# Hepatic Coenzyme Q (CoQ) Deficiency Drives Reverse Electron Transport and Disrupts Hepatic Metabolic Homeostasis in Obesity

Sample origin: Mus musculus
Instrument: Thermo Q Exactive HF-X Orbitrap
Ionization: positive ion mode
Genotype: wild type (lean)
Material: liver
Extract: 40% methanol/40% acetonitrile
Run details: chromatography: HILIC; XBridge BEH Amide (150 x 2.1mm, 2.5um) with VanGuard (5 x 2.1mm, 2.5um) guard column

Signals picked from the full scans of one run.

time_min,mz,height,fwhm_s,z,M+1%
5.19,103.845,2.5e4,12,-,-
5.19,200.005,2.4e4,62,-,-
5.21,104.088,2.0e5,5,-,-
5.21,262.165,1.9e5,6,-,-
5.21,116.107,1.8e5,8,-,-
5.21,104.147,9.6e4,8,-,-
5.21,269.933,6.0e4,8,-,-
5.21,104.123,5.5e4,8,-,-
5.21,104.092,5.4e4,8,-,-
5.21,142.006,4.3e4,27,-,-
5.21,104.370,3.7e4,11,-,-
5.21,103.846,2.8e4,8,-,-
5.21,351.936,2.1e4,5,-,-
5.21,409.978,2.0e4,8,-,-
5.21,361.950,1.8e4,9,-,-
5.23,157.975,2.2e5,60,-,-
5.23,97.992,1.2e5,53,-,-
5.23,241.155,1.2e5,9,-,-
5.23,181.982,8.1e4,17,-,-
5.23,229.155,7.9e4,7,-,-
5.23,176.011,7.4e4,5,-,-
5.23,298.953,7.1e4,15,-,-
5.23,116.047,5.4e4,5,-,-
5.23,181.974,4.3e4,15,-,-
5.23,139.018,4.0e4,17,-,-
5.23,140.999,3.7e4,46,-,-
5.23,257.976,2.7e4,17,-,-
5.23,275.950,2.4e4,5,-,-
5.23,118.123,2.1e4,22,-,-
5.23,199.949,2.0e4,18,-,-
5.23,140.964,1.8e4,9,-,-
5.25,297.202,2.2e5,8,1,11
5.25,165.051,1.8e5,65,1,17
5.25,177.112,1.7e5,60,-,-
5.25,268.998,1.5e5,12,-,-
5.25,420.971,1.1e5,12,1,14
5.25,380.956,7.7e4,15,-,-
5.25,365.157,7.2e4,17,-,-
5.25,255.981,7.1e4,15,-,-
5.25,104.098,6.2e4,8,-,-
5.25,141.998,6.0e4,59,-,-
5.25,362.929,5.9e4,12,-,-
5.25,196.108,5.8e4,6,-,-
5.25,104.095,5.0e4,11,-,-
5.25,187.999,3.3e4,12,-,-
5.25,281.952,2.8e4,16,-,-
5.25,280.954,2.7e4,12,-,-
5.25,207.159,2.2e4,13,-,-
5.25,187.945,2.2e4,26,-,-
5.25,342.960,2.1e4,12,-,-
5.25,339.963,2.1e4,9,-,-
5.25,147.992,2.0e4,58,-,-
5.28,256.965,2.2e5,40,1,7
5.28,143.995,2.1e5,60,-,-
5.28,308.108,2.0e5,6,-,-
5.28,144.102,1.6e5,6,-,-
5.28,165.055,1.6e5,6,-,-
5.28,302.091,1.2e5,5,-,-
5.28,307.223,1.1e5,5,-,-
5.28,136.076,1.1e5,6,-,-
5.28,124.025,1.1e5,43,1,14
5.28,426.988,6.2e4,12,-,-
5.28,242.079,6.1e4,5,-,-
5.28,384.094,6.0e4,6,-,-
5.28,304.970,5.7e4,12,-,-
5.28,214.954,5.6e4,13,-,-
5.28,338.945,4.9e4,11,-,-
5.28,123.044,4.6e4,6,-,-
5.28,104.166,4.6e4,5,-,-
5.28,280.926,4.1e4,9,-,-
5.28,462.959,3.7e4,12,-,-
5.28,119.050,2.9e4,5,-,-
5.28,374.939,2.6e4,12,-,-
5.28,278.108,2.4e4,15,-,-
5.28,263.977,2.2e4,9,-,-
5.28,174.128,2.0e4,40,-,-
5.28,80.989,1.9e4,14,-,-
5.30,104.089,9.4e4,12,-,-
5.30,185.021,8.5e4,65,-,-
5.30,154.005,7.0e4,43,-,-
5.30,268.893,5.8e4,8,-,-
5.30,378.960,5.7e4,11,-,-
5.30,179.995,5.3e4,12,-,-
5.30,96.958,4.7e4,11,-,-
5.30,184.971,4.6e4,19,-,-
5.30,320.918,4.5e4,9,-,-
5.30,284.207,4.4e4,12,-,-
5.30,326.935,4.1e4,9,-,-
5.30,299.970,4.0e4,13,-,-
5.30,184.046,3.7e4,16,-,-
5.30,266.974,3.5e4,13,-,-
5.30,180.150,2.9e4,28,-,-
5.30,198.951,2.9e4,20,-,-
5.30,321.952,2.8e4,8,-,-
5.30,384.977,2.5e4,5,-,-
5.30,238.915,2.5e4,8,-,-
5.30,250.949,2.4e4,36,-,-
5.30,278.908,2.2e4,6,-,-
5.30,202.994,2.1e4,40,-,-
5.32,138.968,2.1e5,12,-,-
5.32,302.974,1.8e5,12,-,-
5.32,158.973,1.4e5,54,-,-
5.32,244.932,1.3e5,11,-,-
5.32,112.979,1.2e5,46,-,-
5.32,200.997,1.2e5,66,-,-
5.32,296.957,1.1e5,12,-,-
5.32,204.940,1.0e5,12,-,-
5.32,286.943,9.5e4,12,-,-
5.32,202.922,9.2e4,11,-,-
5.32,237.911,6.6e4,9,-,-
5.32,226.988,5.9e4,12,-,-
5.32,162.929,5.7e4,9,-,-
5.32,310.904,5.4e4,9,-,-
5.32,213.970,4.3e4,11,-,-
5.32,102.969,4.0e4,22,-,-
5.32,368.946,4.0e4,12,-,-
5.32,456.942,4.0e4,12,-,-
5.32,140.997,3.5e4,17,-,-
5.32,220.181,3.4e4,38,-,-
5.32,172.944,3.3e4,12,-,-
5.32,386.890,3.2e4,6,-,-
5.32,460.963,3.1e4,8,-,-
5.32,193.131,3.0e4,19,-,-
5.32,182.026,2.9e4,18,-,-
5.32,402.921,2.8e4,8,-,-
5.32,502.974,2.3e4,11,-,-
5.32,141.983,2.1e4,59,-,-
5.32,222.967,2.1e4,18,-,-
5.32,183.033,2.0e4,36,-,-
5.34,186.009,2.3e5,24,-,-
5.34,188.007,1.1e5,23,-,-
5.34,234.918,9.8e4,12,-,-
5.34,253.176,6.0e4,9,-,-
5.34,274.975,5.4e4,41,-,-
5.34,274.910,3.7e4,11,-,-
5.34,185.959,3.4e4,41,-,-
5.34,278.956,3.2e4,13,-,-
5.34,274.941,3.0e4,5,-,-
5.34,276.940,2.7e4,8,-,-
5.34,288.916,2.6e4,5,-,-
5.34,324.846,2.2e4,20,-,-
5.34,420.948,2.0e4,9,-,-
5.34,247.004,2.0e4,11,-,-
5.34,241.100,1.8e4,62,-,-
5.34,322.847,1.8e4,11,-,-
5.37,148.035,9.2e4,5,-,-
5.37,123.056,9.2e4,10,-,-
5.37,199.039,8.0e4,41,-,-
5.37,84.081,6.8e4,5,-,-
5.37,240.181,5.0e4,12,-,-
5.37,202.039,5.0e4,5,-,-
5.37,188.128,4.2e4,10,-,-
5.37,176.140,3.6e4,12,-,-
5.37,140.032,3.1e4,39,-,-
5.37,237.164,2.2e4,63,-,-
5.37,125.108,1.9e4,38,-,-
5.37,195.018,1.9e4,11,-,-
5.37,119.086,1.8e4,15,-,-
5.39,246.012,2.4e5,7,-,-
5.39,247.011,1.4e5,5,-,-
5.39,202.961,8.3e4,20,-,-
5.39,233.063,8.1e4,5,-,-
5.39,287.039,6.7e4,7,-,-
5.39,98.097,5.2e4,8,-,-
5.39,202.180,4.9e4,19,-,-
5.39,169.067,4.4e4,7,-,-
5.39,259.010,2.9e4,17,-,-
5.39,102.128,2.8e4,36,-,-
5.39,334.945,1.9e4,5,-,-
5.41,244.014,1.6e5,9,-,-
5.41,163.048,1.3e5,5,-,-
5.41,194.118,1.2e5,36,-,-
5.41,261.041,9.5e4,5,-,-
5.41,95.061,7.0e4,8,-,-
5.41,202.988,3.3e4,8,-,-
5.41,220.998,3.3e4,5,-,-
5.41,263.039,3.2e4,8,-,-
5.41,398.989,2.6e4,17,-,-
5.41,154.134,2.5e4,34,-,-
5.41,332.947,2.0e4,7,-,-
5.41,204.986,2.0e4,5,-,-
5.43,122.081,2.0e5,22,-,-
5.43,162.050,1.5e5,6,-,-
5.43,239.021,1.2e5,8,-,-
5.43,140.068,1.1e5,17,-,-
5.43,216.055,1.1e5,5,-,-
5.43,363.091,9.4e4,5,-,-
5.43,238.036,6.5e4,8,-,-
5.43,244.079,6.3e4,13,-,-
5.43,516.160,5.4e4,6,-,-
5.43,320.039,4.7e4,6,-,-
5.43,156.113,4.3e4,32,-,-
5.43,393.297,3.3e4,30,-,-
5.43,358.078,3.0e4,5,-,-
5.43,210.074,2.1e4,11,-,-
5.43,300.126,2.0e4,27,-,-
5.43,334.137,2.0e4,14,-,-
5.43,180.102,2.0e4,27,-,-
5.43,159.113,1.8e4,16,-,-
5.46,189.087,2.0e5,5,-,-
